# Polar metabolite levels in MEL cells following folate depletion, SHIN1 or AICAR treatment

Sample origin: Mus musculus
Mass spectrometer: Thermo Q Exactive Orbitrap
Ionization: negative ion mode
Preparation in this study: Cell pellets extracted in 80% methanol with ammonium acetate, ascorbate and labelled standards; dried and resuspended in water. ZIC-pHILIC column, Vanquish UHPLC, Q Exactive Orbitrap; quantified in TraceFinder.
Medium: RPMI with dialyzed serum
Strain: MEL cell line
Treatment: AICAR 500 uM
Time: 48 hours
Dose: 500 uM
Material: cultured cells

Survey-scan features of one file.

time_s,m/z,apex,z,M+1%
375,383.046,5.3e5,-,-
375,337.041,2.3e5,-,-
375,275.088,1.4e5,-,-
375,369.007,7.3e4,-,-
375,163.031,7.2e4,-,-
376,288.041,3.0e5,-,-
376,348.062,1.5e5,-,-
376,194.991,1.4e5,-,-
376,390.036,1.0e5,-,-
376,141.007,9.6e4,-,-
378,321.063,4.0e5,1,11
378,362.041,3.4e5,-,-
378,124.004,3.3e5,-,-
378,409.043,3.1e5,-,-
378,255.018,2.8e5,-,-
378,377.054,2.5e5,-,-
378,374.036,2.3e5,1,22
378,228.993,2.2e5,-,-
378,381.048,2.0e5,-,-
378,351.037,1.6e5,-,-
378,247.063,1.2e5,-,-
378,408.047,1.1e5,-,-
378,217.016,1.1e5,-,-
378,306.051,8.9e4,-,-
378,390.048,7.8e4,-,-
378,167.994,7.4e4,-,-
379,203.082,7.6e5,1,12
379,353.036,2.0e5,-,-
379,351.020,7.4e4,-,-
380,325.041,2.8e5,-,-
380,429.052,9.6e4,-,-
380,384.050,8.2e4,-,-
382,308.025,1.2e5,-,-
382,234.033,1.1e5,-,-
382,256.019,7.8e4,-,-
382,327.056,7.8e4,-,-
383,236.004,5.6e5,1,7
383,154.057,4.6e5,-,-
383,148.044,3.8e5,-,-
383,221.030,3.2e5,-,-
383,165.040,2.6e5,-,-
383,90.028,2.5e5,-,-
383,413.057,2.5e5,-,-
383,209.030,1.7e5,-,-
383,243.014,1.7e5,-,-
383,153.067,1.6e5,-,-
383,373.105,1.0e5,-,-
383,85.999,1.0e5,-,-
383,373.062,9.5e4,-,-
383,319.030,9.5e4,-,-
383,401.058,8.8e4,-,-
383,178.072,8.0e4,-,-
385,229.083,4.1e5,1,10
385,199.036,1.9e5,-,-
385,115.999,1.0e5,-,-
385,401.101,7.4e4,-,-
388,186.045,4.3e5,-,-
388,188.045,1.3e5,-,-
389,209.066,9.1e4,-,-
390,165.029,1.3e5,-,-
390,163.032,7.7e4,-,-
392,206.030,1.1e5,-,-
392,115.021,7.7e4,-,-
393,260.046,4.2e5,-,-
395,334.046,2.3e5,-,-
396,262.045,1.6e5,-,-
398,157.062,5.3e5,1,8
398,212.067,4.8e5,1,9
398,139.051,2.8e5,-,-
399,343.052,2.3e5,1,13
401,335.043,8.4e5,1,12
404,222.098,5.6e5,1,9
405,309.046,2.5e5,-,-
405,266.998,1.2e5,-,-
405,394.116,7.3e4,-,-
406,115.003,4.7e5,-,-
406,362.053,3.2e5,-,-
406,354.068,1.0e5,-,-
406,198.954,9.5e4,-,-
406,361.057,8.3e4,-,-
409,253.031,1.3e5,-,-
411,243.062,8.3e4,-,-
412,221.030,1.5e5,-,-
412,377.053,1.1e5,-,-
412,349.058,8.8e4,-,-
414,146.017,1.9e5,-,-
415,334.058,4.0e5,-,-
415,300.036,3.7e5,1,12
415,333.062,1.0e5,-,-
417,248.002,1.1e5,-,-
421,347.036,7.1e5,-,-
421,157.014,7.2e4,-,-
423,305.067,2.6e5,-,-
426,134.046,8.5e5,1,4
426,221.030,2.9e5,-,-
426,298.943,2.5e5,-,-
426,377.053,2.0e5,-,-
426,270.101,1.5e5,-,-
426,159.015,1.3e5,-,-
426,149.045,1.2e5,-,-
426,111.056,1.1e5,-,-
426,215.019,1.1e5,-,-
426,305.099,9.5e4,-,-
426,200.104,8.4e4,-,-
426,220.046,8.4e4,-,-
426,413.057,8.2e4,-,-
426,158.009,7.5e4,-,-
426,259.046,7.2e4,-,-
428,208.010,1.5e5,-,-
430,141.017,5.2e5,-,-
430,99.006,2.8e5,-,-
430,174.992,1.5e5,-,-
430,242.015,1.3e5,-,-
430,224.004,1.2e5,-,-
430,212.004,8.8e4,-,-
433,201.025,3.8e5,1,11
433,217.003,1.8e5,-,-
433,132.982,1.1e5,-,-
435,307.067,1.1e6,1,10
435,231.051,7.7e5,-,-
435,259.057,3.4e5,-,-
435,302.051,3.0e5,-,-
435,301.031,2.8e5,-,-
435,150.017,2.0e5,-,-
435,287.051,1.9e5,-,-
435,308.098,1.0e5,-,-
435,217.083,9.5e4,-,-
435,121.082,8.3e4,-,-
437,258.061,5.0e5,-,-
437,327.035,2.3e5,-,-
437,364.088,1.8e5,-,-
437,506.126,7.9e4,-,-
440,250.056,1.1e6,-,-
440,350.109,1.1e6,-,-
440,132.030,1.0e6,-,-
440,83.014,9.4e5,-,-
440,173.026,9.1e5,-,-
440,146.009,9.0e5,-,-
440,250.020,8.5e5,-,-
440,397.039,8.4e5,-,-
440,260.041,7.6e5,-,-
440,399.078,7.0e5,-,-
440,293.051,6.4e5,-,-
440,202.011,6.4e5,-,-
440,146.046,6.2e5,-,-
440,335.062,5.6e5,-,-
440,300.072,5.5e5,-,-
440,125.035,5.0e5,-,-
440,227.000,4.8e5,-,-
440,202.035,4.6e5,-,-
440,236.041,4.4e5,-,-
440,193.035,4.4e5,-,-
440,74.025,4.3e5,-,-
440,286.056,4.1e5,-,-
440,142.014,3.9e5,-,-
440,259.130,3.4e5,-,-
440,295.067,3.4e5,-,-
440,161.045,3.3e5,-,-
440,345.057,3.3e5,-,-
440,269.027,3.2e5,-,-
440,361.041,3.1e5,-,-
440,232.046,2.9e5,-,-
440,379.051,2.9e5,-,-
440,265.001,2.9e5,-,-
440,131.035,2.8e5,-,-
440,126.019,2.7e5,-,-
440,290.051,2.6e5,-,-
440,362.072,2.6e5,-,-
440,172.030,2.3e5,-,-
440,189.040,2.2e5,-,-
440,180.975,2.1e5,-,-
440,292.067,2.1e5,-,-
440,192.051,2.0e5,-,-
440,274.056,2.0e5,-,-
440,204.051,2.0e5,-,-
440,112.017,1.9e5,-,-
440,212.067,1.8e5,-,-
440,231.062,1.7e5,-,-
440,139.015,1.7e5,-,-
440,377.036,1.6e5,-,-
440,255.062,1.6e5,-,-
440,278.051,1.5e5,-,-
440,373.089,1.5e5,-,-
440,244.046,1.5e5,-,-
440,158.045,1.4e5,-,-
440,257.030,1.1e5,-,-
442,101.024,1.1e6,-,-
442,148.985,9.9e5,-,-
442,275.040,9.8e5,-,-
442,351.057,9.0e5,-,-
442,408.058,8.4e5,1,34
442,200.020,8.1e5,-,-
442,189.003,7.9e5,-,-
442,187.035,7.4e5,-,-
442,128.983,6.8e5,-,-
442,139.999,6.5e5,-,-
442,218.030,6.1e5,-,-
442,263.040,6.0e5,-,-
442,245.030,6.0e5,-,-
442,349.041,6.0e5,-,-
442,219.014,5.8e5,-,-
442,125.996,5.7e5,-,-
442,247.026,5.5e5,-,-
442,101.005,4.8e5,-,-
442,259.009,4.4e5,-,-
442,291.035,4.4e5,-,-
442,187.039,4.3e5,-,-
442,221.030,4.2e5,-,-
442,364.051,3.9e5,-,-
442,119.035,3.7e5,-,-
442,407.063,3.6e5,-,-
442,344.062,3.6e5,-,-
442,322.041,3.4e5,-,-
442,155.046,3.0e5,-,-
442,320.043,3.0e5,-,-
442,238.020,3.0e5,-,-
442,112.051,2.9e5,-,-
442,156.030,2.9e5,-,-
442,393.047,2.7e5,-,-
442,156.007,2.6e5,-,-
442,316.067,2.5e5,-,-
442,243.014,2.3e5,-,-
442,246.061,2.2e5,-,-
442,199.024,2.2e5,-,-
442,170.009,2.2e5,-,-
442,128.011,2.1e5,-,-
442,271.007,1.9e5,-,-
442,303.083,1.6e5,-,-
442,272.041,1.4e5,-,-
442,135.971,1.2e5,-,-
442,140.983,1.1e5,-,-
444,329.062,9.6e5,-,-
444,112.988,7.8e5,-,-
444,303.035,7.8e5,-,-
444,117.019,7.0e5,-,-
444,173.056,4.9e5,-,-
444,71.014,4.6e5,-,-
444,221.066,4.5e5,-,-
444,116.983,4.3e5,-,-
444,171.041,4.1e5,-,-
444,423.058,3.7e5,-,-
444,323.062,3.5e5,-,-
444,88.988,3.2e5,-,-
444,334.022,3.1e5,-,-
444,332.037,2.5e5,-,-
444,287.040,2.4e5,-,-
444,242.030,2.3e5,-,-
444,332.062,2.1e5,-,-
444,217.016,2.1e5,-,-
444,73.029,1.8e5,-,-
444,374.073,1.6e5,-,-
444,307.030,1.4e5,-,-
444,273.025,1.4e5,-,-
444,281.051,1.0e5,-,-
446,283.057,9.2e5,-,-
446,275.021,8.2e5,-,-
446,133.014,7.8e5,-,-
446,376.032,7.5e5,-,-
446,231.014,6.6e5,-,-
446,387.037,5.5e5,-,-
446,367.052,5.1e5,-,-
446,361.022,4.9e5,-,-
446,151.026,3.9e5,-,-
446,160.025,3.2e5,-,-
446,116.035,3.1e5,-,-
446,374.041,2.9e5,-,-
446,187.097,2.2e5,-,-
446,162.040,2.2e5,-,-
446,333.027,2.2e5,-,-
446,100.012,1.2e5,-,-
446,111.056,1.1e5,-,-
446,504.080,9.6e4,-,-
446,112.004,8.2e4,-,-
446,200.056,7.3e4,-,-
449,390.036,1.0e6,-,-
449,315.016,7.3e5,-,-
449,113.996,5.6e5,-,-
449,99.020,5.2e5,-,-
449,345.027,4.6e5,-,-
449,388.052,4.1e5,-,-
449,141.030,3.9e5,-,-
449,363.038,3.8e5,-,-
449,348.025,3.5e5,-,-
449,115.007,3.0e5,-,-
449,123.902,2.0e5,-,-
449,331.011,1.8e5,-,-
449,379.032,1.8e5,-,-
449,110.024,1.5e5,-,-
449,256.993,1.5e5,-,-
449,368.046,1.1e5,-,-
449,228.051,1.0e5,-,-
449,86.025,9.4e4,-,-
449,353.036,8.6e4,-,-
449,126.905,8.4e4,-,-
449,243.062,8.3e4,-,-
451,289.020,7.0e5,-,-
451,259.093,6.5e5,-,-
451,85.029,6.0e5,-,-
451,294.993,4.1e5,-,-
451,335.042,4.1e5,-,-
451,277.056,3.4e5,-,-
451,405.048,3.3e5,-,-
451,293.175,2.3e5,-,-
451,406.043,2.1e5,-,-
451,447.058,1.7e5,-,-
451,220.046,1.3e5,-,-
451,201.051,1.3e5,-,-
451,429.079,1.1e5,-,-
451,200.067,7.7e4,-,-
451,222.061,7.5e4,-,-
453,247.045,1.1e6,-,-
453,304.035,1.0e6,-,-
453,320.062,8.7e5,-,-
453,285.072,5.2e5,-,-
453,171.030,3.4e5,-,-
453,215.019,3.4e5,-,-
453,263.021,2.7e5,-,-
453,172.958,1.9e5,-,-
453,395.046,1.8e5,-,-
453,204.027,1.7e5,-,-
453,126.019,1.6e5,-,-
453,103.999,1.5e5,-,-
453,293.996,1.1e5,-,-
453,306.046,1.1e5,-,-
453,376.118,1.0e5,-,-
453,189.052,8.6e4,-,-
455,288.053,8.8e5,1,13
455,189.021,6.9e5,-,-
455,114.019,6.7e5,-,-
455,249.042,6.4e5,-,-
455,784.153,5.8e5,1,38
455,144.030,5.2e5,-,-
455,364.081,4.0e5,-,-
455,189.090,3.4e5,-,-
455,95.980,2.7e5,-,-
455,288.072,2.7e5,-,-
455,299.040,2.4e5,-,-
455,269.030,2.3e5,-,-
455,185.056,2.2e5,-,-
455,290.032,2.2e5,-,-
455,259.026,2.1e5,-,-
455,202.048,1.7e5,-,-
455,144.006,1.7e5,-,-
455,293.032,1.4e5,-,-
455,84.009,1.3e5,-,-
455,354.093,1.3e5,-,-
455,130.051,1.1e5,-,-
455,271.057,7.9e4,-,-
458,219.022,7.6e5,-,-
458,219.041,5.3e5,-,-
458,104.990,4.1e5,-,-
458,391.571,2.8e5,2,46
458,212.075,2.2e5,-,-
458,121.029,1.4e5,-,-
460,219.020,8.8e5,-,-
460,153.019,7.1e5,-,-
460,131.015,5.6e5,-,-
460,105.026,5.3e5,-,-
460,297.046,4.2e5,-,-
460,214.035,2.3e5,-,-
460,254.001,2.3e5,-,-
460,251.040,1.9e5,-,-
460,146.975,1.8e5,-,-
460,101.004,1.4e5,-,-
462,72.993,8.0e5,-,-
462,211.045,5.4e5,-,-
462,420.144,3.5e5,-,-
462,222.039,1.4e5,-,-
465,105.025,6.3e5,-,-
465,105.008,5.5e5,-,-
465,105.012,5.1e5,-,-
465,187.072,4.8e5,-,-
465,164.986,2.5e5,-,-
465,279.035,2.2e5,-,-
467,330.979,7.1e5,-,-
467,105.048,6.5e5,-,-
467,105.028,5.1e5,-,-
467,119.035,3.0e5,-,-
467,215.067,2.0e5,-,-
467,233.047,1.7e5,-,-
467,179.056,1.6e5,-,-
467,246.061,1.2e5,-,-
469,318.046,7.2e5,-,-
469,240.014,4.6e5,-,-
469,333.046,3.0e5,-,-
469,204.087,2.6e5,-,-
469,306.035,1.7e5,-,-
469,207.996,1.5e5,-,-
469,354.093,1.4e5,-,-
469,393.078,1.3e5,-,-
469,251.040,1.0e5,-,-
469,169.098,9.5e4,-,-
471,208.993,5.6e5,-,-
471,319.046,5.6e5,-,-
471,291.035,5.1e5,-,-
471,127.040,4.3e5,-,-
471,297.009,4.0e5,-,-
471,388.052,3.5e5,-,-
471,216.051,3.2e5,-,-
471,328.078,2.9e5,-,-
